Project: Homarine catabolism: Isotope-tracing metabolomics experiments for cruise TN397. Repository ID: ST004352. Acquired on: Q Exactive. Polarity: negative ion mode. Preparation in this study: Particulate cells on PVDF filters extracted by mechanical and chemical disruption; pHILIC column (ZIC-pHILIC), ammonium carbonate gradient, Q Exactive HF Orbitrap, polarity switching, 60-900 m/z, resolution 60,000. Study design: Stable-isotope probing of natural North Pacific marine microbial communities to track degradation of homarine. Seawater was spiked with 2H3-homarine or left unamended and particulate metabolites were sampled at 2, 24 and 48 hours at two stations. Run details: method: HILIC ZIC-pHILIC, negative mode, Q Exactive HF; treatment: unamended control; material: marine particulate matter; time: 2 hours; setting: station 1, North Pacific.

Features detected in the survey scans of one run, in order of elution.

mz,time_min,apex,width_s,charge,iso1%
248.054,8.93,3.0e5,132,1,10
135.067,8.93,1.0e5,6,-,-
471.943,8.93,7.3e4,12,-,-
129.030,8.93,4.5e4,20,-,-
186.043,8.93,4.3e4,15,-,-
151.025,8.94,2.2e5,17,-,-
196.065,8.94,1.8e5,107,-,-
232.925,8.94,8.1e4,22,-,-
92.927,8.96,5.3e5,7,-,-
151.045,8.96,6.7e4,11,-,-
115.075,8.99,1.6e5,36,-,-
135.894,8.99,5.4e4,57,-,-
152.038,9.01,4.7e4,14,-,-
186.018,9.02,2.5e5,12,-,-
188.015,9.02,9.8e4,9,-,-
133.015,9.02,8.5e4,11,-,-
131.889,9.02,4.7e4,32,-,-
94.924,9.04,4.3e5,41,-,-
286.912,9.04,1.3e5,37,-,-
132.867,9.04,6.6e4,36,-,-
96.921,9.08,7.7e4,13,-,-
247.061,9.10,7.5e4,29,-,-
61.017,9.11,4.7e5,6,-,-
109.040,9.16,5.0e5,10,-,-
76.987,9.17,1.1e5,16,-,-
178.054,9.17,4.3e4,21,-,-
93.020,9.19,5.0e4,17,-,-
96.921,9.20,6.1e4,6,-,-
112.014,9.20,5.1e4,22,-,-
87.971,9.22,1.4e5,15,-,-
61.017,9.27,3.0e5,8,-,-
99.019,9.27,1.0e5,21,-,-
186.043,9.27,5.9e4,6,-,-
92.024,9.28,4.4e5,28,-,-
109.040,9.39,4.5e5,30,-,-
91.029,9.39,3.6e5,32,-,-
121.051,9.39,2.2e5,47,-,-
89.013,9.39,9.9e4,22,-,-
119.024,9.39,6.0e4,14,-,-
138.030,9.39,4.3e4,33,-,-
214.081,9.42,5.2e4,18,-,-
99.019,9.48,9.2e4,20,-,-
94.924,9.50,3.6e5,22,-,-
155.001,9.50,1.3e5,70,-,-
96.921,9.53,6.5e4,31,-,-
61.017,9.56,2.1e5,6,-,-
471.944,9.59,4.4e4,23,-,-
257.939,9.60,1.9e5,15,-,-
87.971,9.62,3.7e5,22,-,-
80.916,9.62,3.5e5,30,-,-
61.017,9.62,1.8e5,7,-,-
74.939,9.67,3.4e5,27,-,-
61.998,9.67,4.2e4,11,-,-
480.909,9.71,7.3e4,21,-,-
94.924,9.73,3.4e5,14,-,-
259.936,9.76,5.2e4,18,-,-
74.939,9.77,3.5e5,5,-,-
187.097,9.79,4.7e4,14,-,-
244.083,9.81,2.1e5,12,-,-
99.019,9.84,8.7e4,11,-,-
61.001,9.88,1.6e5,28,-,-
87.971,9.91,5.6e5,19,-,-
89.969,9.93,3.9e5,29,-,-
92.024,9.94,3.2e5,5,-,-
91.029,9.94,2.7e5,16,-,-
125.945,9.94,1.7e5,26,-,-
109.040,9.96,3.1e5,27,-,-
122.035,9.96,1.2e5,9,-,-
94.924,10.01,3.4e5,9,-,-
61.001,10.02,7.8e4,9,-,-
61.017,10.07,1.7e5,7,-,-
99.019,10.07,7.7e4,8,-,-
291.067,10.07,6.0e4,10,-,-
695.999,10.07,4.5e4,6,-,-
94.924,10.10,3.5e5,6,-,-
61.017,10.10,2.4e5,11,-,-
289.070,10.10,1.5e5,12,-,-
97.018,10.11,4.5e4,25,-,-
92.024,10.16,3.3e5,25,-,-
128.891,10.16,3.0e5,92,-,-
91.029,10.16,2.3e5,15,-,-
76.987,10.16,1.2e5,4,-,-
80.024,10.16,7.7e4,8,-,-
99.019,10.18,8.1e4,9,-,-
94.924,10.21,3.4e5,4,-,-
96.959,10.21,7.5e4,20,-,-
154.017,10.24,1.1e5,17,-,-
94.924,10.26,3.8e5,26,-,-
61.017,10.27,1.6e5,6,-,-
327.120,10.27,6.1e4,15,-,-
99.019,10.32,6.3e4,13,-,-
331.480,10.37,9.7e4,31,-,-
128.891,10.41,3.8e5,18,-,-
91.029,10.41,2.0e5,6,-,-
436.488,10.41,6.4e4,24,-,-
167.020,10.47,4.6e5,13,1,5
96.959,10.47,6.1e4,5,-,-
488.493,10.47,5.4e4,9,-,-
840.003,10.47,4.7e4,29,-,-
92.024,10.49,2.8e5,6,1,5
61.017,10.49,1.7e5,5,-,-
516.659,10.50,4.4e4,20,-,-
96.921,10.52,7.6e4,61,-,-
160.061,10.52,6.2e4,9,-,-
182.031,10.52,4.3e4,13,-,-
92.024,10.53,3.4e5,15,1,4
127.942,10.53,9.4e4,47,-,-
250.049,10.53,7.3e4,106,-,-
492.487,10.53,4.2e4,32,-,-
135.029,10.55,1.9e5,12,-,-
245.043,10.55,1.2e5,12,-,-
382.486,10.55,8.2e4,12,-,-
622.998,10.55,6.9e4,17,-,-
332.479,10.55,4.6e4,35,-,-
303.980,10.57,2.6e5,34,-,-
329.483,10.57,2.2e5,28,-,-
354.986,10.57,1.7e5,40,-,-
355.985,10.57,1.6e5,28,-,-
407.989,10.57,1.1e5,34,-,-
327.486,10.57,8.1e4,23,-,-
110.916,10.57,7.5e4,38,-,-
513.996,10.57,6.2e4,21,-,-
543.493,10.57,6.1e4,9,-,-
491.489,10.57,6.0e4,17,-,-
599.492,10.57,5.7e4,6,1,59
694.668,10.57,5.4e4,22,-,-
569.995,10.57,5.1e4,16,-,-
697.331,10.57,4.2e4,19,-,-
246.982,10.58,1.5e5,46,-,-
515.993,10.58,9.7e4,26,-,-
383.485,10.58,8.7e4,24,-,-
466.984,10.58,7.4e4,23,-,-
625.994,10.58,5.9e4,14,1,43
695.999,10.58,5.6e4,10,-,-
438.485,10.58,5.2e4,20,-,-
730.003,10.58,4.4e4,11,-,-
301.983,10.60,3.5e5,32,-,-
123.948,10.60,2.8e5,45,-,-
125.945,10.60,2.7e5,47,-,-
409.986,10.60,1.4e5,31,1,44
489.492,10.60,8.7e4,20,-,-
836.010,10.60,8.4e4,10,-,-
596.497,10.60,8.1e4,18,-,-
597.495,10.60,8.0e4,10,-,-
838.007,10.60,7.2e4,21,-,-
542.495,10.60,6.8e4,6,-,-
570.994,10.60,6.7e4,18,-,-
595.498,10.60,6.5e4,13,-,-
598.494,10.60,6.5e4,17,-,-
544.492,10.60,5.5e4,19,-,-
838.672,10.60,5.2e4,14,-,-
785.004,10.60,4.7e4,21,1,47
836.675,10.60,4.6e4,10,3,158
594.499,10.60,4.3e4,24,-,-
676.999,10.60,4.2e4,8,-,-
621.001,10.60,4.2e4,19,-,-
458.996,10.60,4.2e4,35,-,-
144.969,10.61,3.9e5,45,-,-
106.922,10.61,1.8e5,48,-,-
91.966,10.61,1.4e5,38,-,-
460.993,10.61,1.3e5,36,-,-
463.988,10.61,1.1e5,22,-,-
358.980,10.61,9.2e4,26,-,-
357.982,10.61,8.8e4,34,-,-
623.996,10.61,8.1e4,14,-,-
490.490,10.61,8.0e4,24,-,-
408.988,10.61,7.3e4,10,-,-
381.488,10.61,6.3e4,21,-,-
499.657,10.61,5.9e4,28,-,-
514.995,10.61,4.6e4,9,-,-
330.482,10.63,1.7e5,34,-,-
250.976,10.63,1.7e5,50,-,-
199.970,10.63,1.3e5,35,-,-
252.974,10.63,6.8e4,32,-,-
695.334,10.63,6.8e4,10,-,-
694.002,10.63,6.7e4,10,-,-
516.991,10.63,6.2e4,21,3,58
99.019,10.63,5.7e4,5,-,-
568.996,10.63,4.9e4,13,-,-
571.992,10.63,4.8e4,16,-,-
465.985,10.63,4.3e4,20,-,-
461.991,10.64,9.3e4,28,-,-
437.487,10.64,7.6e4,11,-,-
435.490,10.64,7.3e4,24,-,-
621.999,10.64,6.1e4,17,-,-
353.988,10.64,6.1e4,13,-,-
384.483,10.64,6.0e4,9,-,-
498.325,10.64,5.2e4,24,-,-
197.973,10.66,5.1e5,50,-,-
462.990,10.66,2.3e5,35,-,-
356.983,10.66,2.2e5,27,-,-
108.919,10.66,2.1e5,42,-,-
328.485,10.66,1.8e5,37,-,-
517.990,10.66,8.8e4,12,1,42
624.995,10.66,5.9e4,29,-,-
146.966,10.66,5.4e4,33,-,-
487.495,10.66,5.0e4,10,-,-
174.077,10.68,1.9e5,8,-,-
464.987,10.68,1.6e5,35,-,-
299.986,10.68,1.5e5,39,-,-
305.977,10.68,1.0e5,35,-,-
352.989,10.68,5.0e4,15,-,-
545.490,10.68,4.6e4,10,-,-
99.019,10.71,5.4e4,6,-,-
157.010,10.74,9.4e4,10,-,-
132.867,10.75,4.9e4,17,-,-
94.924,10.77,3.9e5,8,-,-
114.919,10.77,5.3e4,9,-,-
126.903,10.79,8.3e4,11,-,-
110.925,10.80,2.5e5,36,1,16
199.004,10.80,1.5e5,9,-,-
94.924,10.82,4.7e5,4,-,-
257.939,10.82,1.9e5,8,-,-
146.866,10.82,1.4e5,22,-,-
144.869,10.82,1.4e5,21,-,-
289.070,10.82,1.4e5,10,-,-
186.078,10.82,1.2e5,6,-,-
136.891,10.82,9.9e4,12,-,-
259.936,10.82,7.4e4,9,-,-
118.050,10.82,6.4e4,12,-,-
61.998,10.82,6.0e4,5,-,-
148.863,10.82,5.5e4,16,-,-
131.035,10.83,3.1e5,5,-,-
217.048,10.83,2.9e5,8,-,-
93.008,10.83,2.4e5,12,-,-
122.035,10.83,2.1e5,8,-,-
134.883,10.83,1.6e5,5,-,-
330.919,10.83,1.2e5,5,-,-
219.045,10.83,1.0e5,9,-,-
116.024,10.83,9.7e4,39,-,-
100.970,10.83,7.1e4,26,-,-
312.909,10.83,6.8e4,5,-,-
108.039,10.83,5.9e4,21,-,-
258.921,10.83,5.8e4,4,-,-
332.917,10.83,5.1e4,6,-,-
130.956,10.85,3.3e5,142,-,-
134.894,10.85,3.2e5,9,-,-
209.934,10.85,2.0e5,9,-,-
159.905,10.85,1.6e5,3,-,-
182.930,10.85,1.4e5,5,-,-
92.959,10.85,1.4e5,13,-,-
132.953,10.85,1.2e5,149,-,-
245.043,10.85,1.2e5,8,-,-
288.909,10.85,9.3e4,13,-,-
211.931,10.85,8.4e4,4,-,-
126.002,10.85,7.7e4,6,-,-
108.936,10.85,6.5e4,9,-,-
169.833,10.85,5.9e4,15,-,-
212.929,10.85,4.2e4,7,-,-
74.961,10.86,8.2e4,9,-,-
94.956,10.86,7.1e4,8,-,-
122.035,10.90,2.4e5,7,-,-
190.073,10.90,6.0e4,12,-,-
110.043,10.90,5.8e4,22,-,-
123.019,10.90,5.7e4,27,-,-
79.956,10.90,5.3e4,13,-,-
120.019,10.90,5.2e4,29,-,-
167.836,10.90,4.3e4,10,-,-
181.071,10.91,9.9e4,10,-,-
214.081,10.91,8.0e4,25,-,-
61.027,10.91,6.9e4,18,-,-
117.018,10.91,6.5e4,9,-,-
216.089,10.91,4.6e4,13,-,-
90.970,10.93,3.6e5,7,-,-
286.912,10.93,1.7e5,22,-,-
72.008,10.93,6.5e4,49,-,-
248.766,10.93,4.9e4,8,-,-
171.138,10.93,4.6e4,26,-,-
195.051,10.94,4.2e4,12,-,-
232.925,10.96,1.1e5,19,-,-
203.093,10.96,5.3e4,8,-,-
84.019,10.97,8.1e4,28,-,-
194.939,10.97,5.1e4,13,-,-
170.833,10.97,4.3e4,7,-,-
61.017,10.99,5.6e5,11,-,-
163.062,10.99,2.4e5,25,-,-
139.050,10.99,5.2e4,19,-,-
135.067,10.99,4.6e4,13,-,-
151.062,10.99,4.6e4,5,-,-
210.078,10.99,4.2e4,9,-,-
120.056,11.00,3.3e5,22,-,-
61.036,11.00,1.0e5,10,-,-
154.061,11.00,7.5e4,13,-,-
76.003,11.00,7.2e4,23,-,-
160.051,11.00,6.6e4,29,-,-
183.067,11.00,5.5e4,14,-,-
140.046,11.00,4.6e4,25,-,-
148.062,11.00,4.5e4,9,-,-
119.060,11.00,4.3e4,23,-,-
94.004,11.00,4.3e4,10,-,-
98.035,11.00,4.2e4,21,-,-
90.970,11.02,4.2e5,9,-,-
132.983,11.02,7.3e4,17,-,-
173.083,11.04,9.6e4,23,-,-
187.061,11.04,9.3e4,13,-,-
161.083,11.04,6.3e4,26,-,-
184.062,11.04,5.7e4,12,-,-
185.082,11.04,5.7e4,9,-,-
82.960,11.04,5.3e4,34,-,-
199.170,11.04,4.5e4,22,-,-
95.975,11.05,2.7e5,16,-,-
205.072,11.05,1.2e5,15,-,-
167.057,11.05,7.3e4,29,-,-
214.078,11.05,4.4e4,18,-,-
77.968,11.07,5.4e4,18,-,-
212.938,11.07,4.7e4,12,-,-
165.040,11.08,6.6e4,12,-,-
179.034,11.10,4.7e4,8,-,-
310.903,11.10,4.4e4,7,-,-
124.051,11.12,1.8e5,31,-,-
138.066,11.12,1.0e5,26,-,-
61.027,11.12,8.5e4,20,-,-
140.965,11.12,7.5e4,16,-,-
135.055,11.12,5.6e4,25,-,-
84.027,11.12,4.3e4,7,-,-
73.016,11.12,4.2e4,9,-,-
101.023,11.13,1.1e5,62,-,-
144.975,11.13,4.6e4,17,-,-
85.028,11.15,1.6e5,34,-,-
280.104,11.16,6.6e4,9,-,-
129.018,11.18,5.1e5,11,1,6
61.002,11.18,3.3e5,8,-,-
61.036,11.18,6.9e4,16,-,-
143.071,11.19,4.9e4,26,-,-
312.131,11.21,5.8e4,12,-,-
535.152,11.22,2.1e5,7,-,-
441.038,11.22,1.8e5,9,-,-
331.115,11.22,1.2e5,10,-,-
289.054,11.22,1.2e5,9,-,-
129.091,11.22,1.2e5,137,-,-
289.042,11.24,1.0e5,10,-,-
228.070,11.24,5.3e4,52,-,-
61.043,11.24,5.1e4,26,-,-
178.036,11.24,4.7e4,11,-,-
237.061,11.25,4.9e4,11,-,-
136.051,11.27,3.1e5,4,-,-
148.051,11.27,3.1e5,4,-,-
121.051,11.27,2.8e5,4,-,-
107.043,11.27,2.8e5,4,-,-
122.035,11.27,2.6e5,6,-,-
130.040,11.27,2.4e5,5,-,-
133.051,11.27,2.3e5,36,-,-
118.040,11.27,2.2e5,4,-,-
177.078,11.27,1.0e5,4,-,-
162.078,11.27,4.9e4,23,-,-
171.067,11.29,2.1e5,4,-,-
144.056,11.29,9.9e4,5,-,-
117.018,11.29,6.1e4,22,-,-
195.051,11.30,1.2e5,10,-,-
61.027,11.30,8.9e4,4,-,-
128.034,11.32,1.1e5,6,-,-
88.039,11.32,8.8e4,11,-,-
93.000,11.32,4.5e4,20,-,-
131.045,11.33,1.0e5,7,-,-
173.045,11.35,1.6e5,23,-,-
167.043,11.35,8.8e4,9,-,-
127.050,11.36,1.5e5,12,-,-
135.970,11.36,7.4e4,5,-,-
185.041,11.36,5.2e4,6,-,-
237.124,11.39,1.0e5,16,-,-
141.001,11.39,6.8e4,36,-,-
319.027,11.39,5.6e4,7,-,-
169.098,11.39,4.2e4,9,-,-
115.039,11.41,1.7e5,34,-,-
80.011,11.41,5.0e4,40,-,-
112.014,11.41,4.3e4,29,-,-
219.051,11.42,1.3e5,9,-,-
68.024,11.42,5.8e4,7,-,-
215.033,11.42,5.2e4,6,-,-
61.001,11.44,3.6e5,9,-,-
133.051,11.44,1.5e5,8,-,-
191.056,11.44,7.2e4,14,-,-
94.004,11.44,5.1e4,7,-,-
143.034,11.44,5.1e4,9,-,-
100.970,11.44,4.3e4,10,-,-
243.099,11.45,6.9e4,14,-,-
110.024,11.45,5.8e4,11,-,-
99.044,11.45,5.0e4,10,-,-
162.078,11.45,4.7e4,17,-,-
61.998,11.47,1.2e5,54,-,-
132.983,11.47,1.0e5,17,-,-
214.079,11.47,7.3e4,7,-,-
90.970,11.48,4.6e5,25,-,-
161.045,11.48,1.7e5,17,-,-
129.055,11.48,9.3e4,20,-,-
116.006,11.48,7.4e4,12,-,-
164.082,11.48,6.1e4,14,-,-
205.072,11.50,4.9e4,13,-,-
215.010,11.50,4.3e4,10,-,-
71.013,11.52,2.7e5,14,-,-
61.005,11.52,8.7e4,15,-,-
148.961,11.52,6.3e4,17,-,-
140.965,11.53,7.1e4,18,-,-
131.035,11.55,2.7e5,5,-,-
90.009,11.55,2.7e5,4,-,-
122.035,11.55,2.6e5,16,-,-
160.051,11.55,7.7e4,6,-,-
171.006,11.55,7.5e4,13,-,-
185.083,11.55,6.6e4,12,-,-
158.046,11.55,4.9e4,17,-,-
